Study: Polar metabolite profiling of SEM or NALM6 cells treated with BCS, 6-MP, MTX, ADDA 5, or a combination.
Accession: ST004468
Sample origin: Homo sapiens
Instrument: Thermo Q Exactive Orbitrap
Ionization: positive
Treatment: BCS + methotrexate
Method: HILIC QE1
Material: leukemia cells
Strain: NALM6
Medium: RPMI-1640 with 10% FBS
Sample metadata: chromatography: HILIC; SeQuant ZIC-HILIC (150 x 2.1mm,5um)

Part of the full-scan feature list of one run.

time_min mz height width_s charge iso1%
0.12 272.185 6.9e4 15 - -
0.14 460.419 7.1e4 7 - -
0.14 211.078 6.4e4 19 - -
0.14 240.195 6.1e4 15 - -
0.17 266.151 7.4e4 37 - -
0.17 107.967 6.8e4 49 - -
0.17 295.211 6.3e4 7 - -
0.17 173.136 6.0e4 37 - -
0.21 360.238 8.3e4 40 - -
0.21 425.410 7.3e4 42 - -
0.21 192.174 5.8e4 12 - -
0.24 471.269 6.1e4 13 - -
0.24 186.095 6.1e4 39 - -
0.24 213.087 5.7e4 18 - -
0.26 202.043 8.1e4 12 - -
0.29 102.131 6.1e4 13 - -
0.29 388.269 5.7e4 24 - -
0.31 144.157 5.5e4 9 - -
0.34 456.917 5.5e4 12 - -
0.36 685.435 6.9e4 33 - -
0.36 227.073 6.5e4 12 - -
0.36 370.147 6.1e4 24 - -
0.36 207.047 5.6e4 19 - -
0.36 76.059 4.3e4 6 - -
0.39 430.243 6.6e4 33 - -
0.39 290.884 6.2e4 10 - -
0.39 186.112 5.6e4 22 - -
0.39 647.457 5.5e4 12 - -
0.39 378.152 5.4e4 10 - -
0.39 172.169 5.0e4 18 - -
0.41 414.173 6.4e4 34 - -
0.44 168.102 4.0e4 7 - -
0.46 523.255 7.5e4 25 - -
0.46 403.305 5.4e4 16 - -
0.46 359.205 4.3e4 12 - -
0.51 193.133 4.7e4 10 - -
0.54 295.211 6.9e4 22 - -
0.54 214.143 6.2e4 28 - -
0.54 121.101 5.8e4 18 - -
0.54 734.569 5.6e4 12 - -
0.54 333.173 5.5e4 13 - -
0.56 182.190 7.6e4 48 - -
0.56 210.185 6.7e4 12 - -
0.56 279.101 5.3e4 25 - -
0.56 193.061 5.0e4 12 - -
0.56 413.217 5.0e4 16 - -
0.59 74.099 1.9e5 25 - -
0.59 168.946 6.6e4 31 - -
0.59 192.174 5.6e4 18 - -
0.59 316.212 4.5e4 12 - -
0.59 254.175 4.3e4 21 - -
0.61 255.124 7.5e4 30 - -
0.61 370.331 6.3e4 34 - -
0.61 261.067 6.3e4 30 - -
0.61 100.076 6.2e4 80 - -
0.61 244.932 6.1e4 25 - -
0.61 337.329 6.1e4 27 - -
0.61 137.096 5.7e4 13 - -
0.61 167.106 5.7e4 12 - -
0.61 168.138 5.6e4 21 - -
0.61 243.206 5.5e4 12 - -
0.61 220.133 4.7e4 13 - -
0.64 222.094 9.2e4 33 - -
0.64 429.388 6.1e4 13 - -
0.64 153.091 4.6e4 13 - -
0.66 252.105 1.0e5 45 - -
0.66 146.980 1.0e5 43 - -
0.66 215.139 7.9e4 40 - -
0.66 429.182 7.5e4 36 - -
0.66 396.998 7.5e4 39 - -
0.66 188.128 7.5e4 33 - -
0.66 172.116 6.4e4 10 - -
0.66 213.123 6.3e4 9 - -
0.66 181.158 5.5e4 18 - -
0.66 471.269 5.2e4 12 - -
0.69 278.247 1.6e5 22 - -
0.69 787.603 8.1e4 34 - -
0.69 266.914 6.5e4 9 - -
0.69 240.196 6.4e4 16 - -
0.69 160.133 5.8e4 40 - -
0.69 360.374 5.5e4 15 - -
0.71 318.191 7.2e4 33 - -
0.71 291.126 7.1e4 15 - -
0.71 247.154 5.9e4 22 - -
0.76 164.067 1.1e5 53 - -
0.76 156.065 4.2e4 7 - -
0.79 124.093 9.0e5 6 - -
0.79 154.990 1.4e5 10 - -
0.79 195.135 1.2e5 16 - -
0.79 165.066 9.5e4 78 - -
0.79 213.087 7.0e4 21 - -
0.79 370.222 5.6e4 15 - -
0.79 166.050 5.3e4 7 - -
0.81 123.079 8.7e5 6 - -
0.81 111.066 7.5e5 9 - -
0.81 112.050 7.1e5 54 - -
0.81 72.068 5.6e5 7 - -
0.81 225.196 6.5e4 27 - -
0.81 185.055 5.5e4 10 - -
0.84 124.123 4.4e5 13 - -
0.84 172.071 1.0e5 64 - -
0.84 97.039 9.8e4 9 - -
0.84 157.061 6.9e4 10 - -
0.84 141.089 6.3e4 9 - -
0.86 76.039 3.2e5 10 - -
0.86 144.065 8.5e4 9 - -
0.86 273.167 5.7e4 15 - -
0.89 96.044 6.3e4 10 - -
0.94 145.170 8.7e4 27 - -
0.94 449.366 6.5e4 12 - -
0.94 363.160 5.8e4 9 - -
0.96 124.079 3.6e5 18 - -
0.96 124.076 3.2e5 6 - -
0.96 519.259 2.5e5 25 - -
0.96 89.034 1.3e5 41 - -
0.96 305.141 1.2e5 29 - -
0.96 765.575 9.8e4 22 - -
0.96 96.055 9.5e4 30 - -
0.96 91.723 8.5e4 59 - -
0.96 199.082 8.3e4 14 - -
0.96 457.290 7.8e4 27 - -
0.96 181.990 7.5e4 43 - -
0.96 98.068 7.3e4 6 - -
0.96 682.485 6.8e4 8 - -
0.96 135.055 6.6e4 14 - -
0.96 214.090 6.1e4 20 - -
0.96 132.077 5.9e4 17 - -
0.96 165.029 5.8e4 20 - -
0.99 127.050 1.8e5 71 - -
0.99 120.056 1.2e5 59 - -
0.99 71.060 6.8e4 11 - -
0.99 88.050 5.3e4 12 - -
0.99 198.001 5.1e4 14 - -
1.01 136.039 3.5e5 68 - -
1.01 152.016 2.1e5 47 - -
1.01 107.060 1.9e5 19 - -
1.01 136.050 1.1e5 62 - -
1.01 206.067 8.7e4 16 - -
1.01 105.045 7.8e4 16 - -
1.01 144.138 7.2e4 11 - -
1.01 243.056 6.9e4 17 - -
1.01 158.056 6.2e4 22 - -
1.01 242.175 6.1e4 22 - -
1.01 295.211 5.2e4 12 - -
1.04 180.065 8.1e4 15 - -
1.04 270.242 7.9e4 11 - -
1.04 130.159 7.6e4 22 - -
1.04 112.095 7.5e4 47 - -
1.04 163.111 5.9e4 14 - -
1.07 126.066 3.4e5 70 - -
1.07 157.072 7.1e4 30 - -
1.07 146.092 6.8e4 41 - -
1.07 425.286 6.2e4 15 - -
1.07 127.061 5.7e4 13 - -
1.07 271.106 5.7e4 13 - -
1.07 180.076 4.8e4 12 - -
1.07 172.108 4.6e4 16 - -
1.09 166.097 2.1e5 37 - -
1.09 170.092 1.7e5 30 - -
1.09 101.066 7.4e4 39 - -
1.12 149.082 4.7e5 57 - -
1.12 156.029 6.8e4 39 - -
1.15 117.066 5.1e5 42 - -
1.15 156.077 3.9e5 33 - -
1.15 87.055 2.9e5 50 - -
1.15 144.076 2.8e5 13 - -
1.15 110.071 2.3e5 15 - -
1.15 125.094 2.0e5 13 - -
1.15 128.082 1.9e5 22 - -
1.15 130.061 1.5e5 35 - -
1.15 116.082 1.3e5 26 - -
1.15 133.060 1.3e5 34 - -
1.15 129.066 1.2e5 63 - -
1.15 168.076 1.1e5 27 - -
1.15 139.086 1.0e5 51 - -
1.15 103.050 9.8e4 56 - -
1.15 169.072 9.4e4 51 - -
1.15 143.081 9.2e4 59 - -
1.15 462.361 9.0e4 57 - -
1.15 176.066 8.4e4 14 - -
1.15 118.061 7.1e4 42 - -
1.15 665.460 6.1e4 6 - -
1.17 81.045 9.4e5 43 - -
1.17 138.066 6.6e5 25 - -
1.17 99.055 4.4e5 51 - -
1.17 166.108 4.2e5 41 - -
1.17 82.052 4.1e5 10 - -
1.17 121.063 1.2e5 24 - -
1.17 145.097 1.1e5 35 - -
1.17 193.060 9.6e4 24 - -
1.17 147.076 8.9e4 35 - -
1.17 100.050 8.7e4 16 - -
1.17 150.066 8.7e4 29 - -
1.17 152.070 8.0e4 36 - -
1.17 185.103 7.4e4 15 - -
1.17 79.021 7.2e4 34 - -
1.17 150.055 7.0e4 52 - -
1.17 174.087 7.0e4 51 - -
1.17 282.143 6.8e4 19 - -
1.17 141.085 6.6e4 23 - -
